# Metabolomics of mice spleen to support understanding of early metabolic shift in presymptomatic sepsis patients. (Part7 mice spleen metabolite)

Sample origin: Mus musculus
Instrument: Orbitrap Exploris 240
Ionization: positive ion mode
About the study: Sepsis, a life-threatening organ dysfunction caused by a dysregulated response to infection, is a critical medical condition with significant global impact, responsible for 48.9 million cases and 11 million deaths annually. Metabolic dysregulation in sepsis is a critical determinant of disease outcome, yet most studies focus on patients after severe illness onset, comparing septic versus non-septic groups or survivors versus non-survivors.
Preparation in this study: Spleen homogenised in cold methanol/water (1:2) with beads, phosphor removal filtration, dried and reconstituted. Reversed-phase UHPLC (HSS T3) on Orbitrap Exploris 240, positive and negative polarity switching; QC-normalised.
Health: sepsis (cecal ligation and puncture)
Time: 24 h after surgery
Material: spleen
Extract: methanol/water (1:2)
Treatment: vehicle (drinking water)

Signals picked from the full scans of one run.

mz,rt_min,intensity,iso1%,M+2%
380.300,8.85,3.7e5,-,-
760.585,8.85,3.4e5,-,-
397.237,8.85,2.8e5,-,-
177.993,8.85,1.3e5,-,-
351.099,8.86,4.0e5,-,-
310.201,8.86,3.0e5,-,-
239.070,8.86,2.8e5,-,-
277.237,8.86,1.8e5,-,-
248.258,8.87,4.4e5,-,-
332.292,8.87,3.0e5,-,-
344.186,8.87,2.4e5,-,-
328.215,8.87,1.3e5,-,-
310.310,8.88,1.2e6,24,-
265.216,8.88,4.6e5,-,-
195.102,8.88,4.4e5,-,-
223.096,8.88,3.8e5,-,-
181.049,8.88,2.2e5,-,-
177.091,8.88,1.9e5,-,-
164.042,8.88,1.8e5,-,-
266.209,8.89,1.1e6,15,-
269.248,8.89,5.3e5,-,-
309.119,8.91,2.9e5,-,-
445.276,8.91,1.6e5,-,-
383.204,8.92,8.5e5,16,-
217.143,8.92,3.0e5,-,-
378.249,8.92,2.7e5,-,-
374.327,8.92,1.7e5,-,-
129.055,8.93,6.8e5,-,-
223.064,8.93,6.0e5,-,-
281.173,8.93,4.1e5,-,-
203.128,8.93,4.0e5,-,-
143.070,8.93,2.8e5,-,-
111.044,8.93,2.0e5,-,-
222.183,8.95,1.4e6,-,-
389.112,8.95,1.3e6,31,18
297.082,8.95,1.2e6,-,-
167.055,8.95,3.7e5,-,-
371.101,8.95,3.5e5,-,-
298.082,8.95,2.4e5,-,-
299.062,8.95,1.8e5,-,-
115.039,8.95,1.6e5,-,-
181.049,8.98,5.3e5,-,-
317.115,8.98,4.3e5,-,-
330.210,8.98,1.9e5,-,-
233.211,8.99,5.2e5,-,-
359.291,8.99,3.0e5,-,-
332.331,9.00,3.5e5,-,-
361.327,9.00,1.4e5,-,-
186.121,9.01,2.2e5,-,-
399.235,9.02,7.1e5,20,-
359.243,9.02,3.5e5,-,-
277.237,9.02,2.9e5,-,-
293.209,9.03,2.4e5,-,-
271.227,9.04,1.4e6,17,-
285.242,9.04,7.3e5,22,-
689.492,9.04,1.4e5,-,-
275.222,9.07,7.1e5,-,-
355.215,9.07,4.0e5,-,-
415.247,9.07,3.1e5,-,-
233.190,9.07,3.0e5,-,-
761.590,9.07,2.4e5,-,-
659.983,9.07,1.7e5,-,-
129.055,9.07,1.4e5,-,-
225.185,9.07,1.3e5,-,-
292.285,9.08,8.1e5,-,-
275.258,9.08,7.2e5,-,-
392.281,9.08,6.1e5,-,-
397.237,9.08,5.8e5,24,-
316.321,9.08,2.3e5,-,-
410.293,9.08,1.9e5,-,-
394.316,9.08,1.6e5,-,-
719.492,9.09,9.2e5,37,-
357.244,9.09,4.6e5,-,-
406.297,9.09,3.6e5,-,-
203.086,9.09,3.2e5,-,-
375.255,9.09,3.0e5,-,-
727.478,9.09,2.9e5,-,-
411.253,9.09,2.2e5,-,-
396.240,9.09,2.2e5,-,-
746.406,9.09,1.8e5,-,-
131.070,9.09,1.5e5,-,-
115.038,9.09,1.4e5,-,-
422.348,9.09,1.3e5,-,-
183.174,9.10,2.4e5,-,-
659.481,9.10,2.2e5,-,-
405.301,9.10,1.4e5,-,-
476.306,9.10,1.4e5,-,-
321.166,9.11,7.7e5,-,-
538.145,9.11,1.4e5,-,-
181.122,9.11,1.4e5,-,-
200.201,9.13,1.3e6,12,-
592.128,9.13,2.7e5,-,-
297.082,9.13,1.9e5,-,-
416.367,9.14,5.7e5,-,-
616.463,9.17,1.4e5,-,-
660.488,9.17,1.4e5,-,-
247.227,9.19,8.2e5,16,-
423.241,9.19,6.4e5,23,-
467.205,9.19,3.0e5,-,-
445.224,9.19,2.4e5,-,-
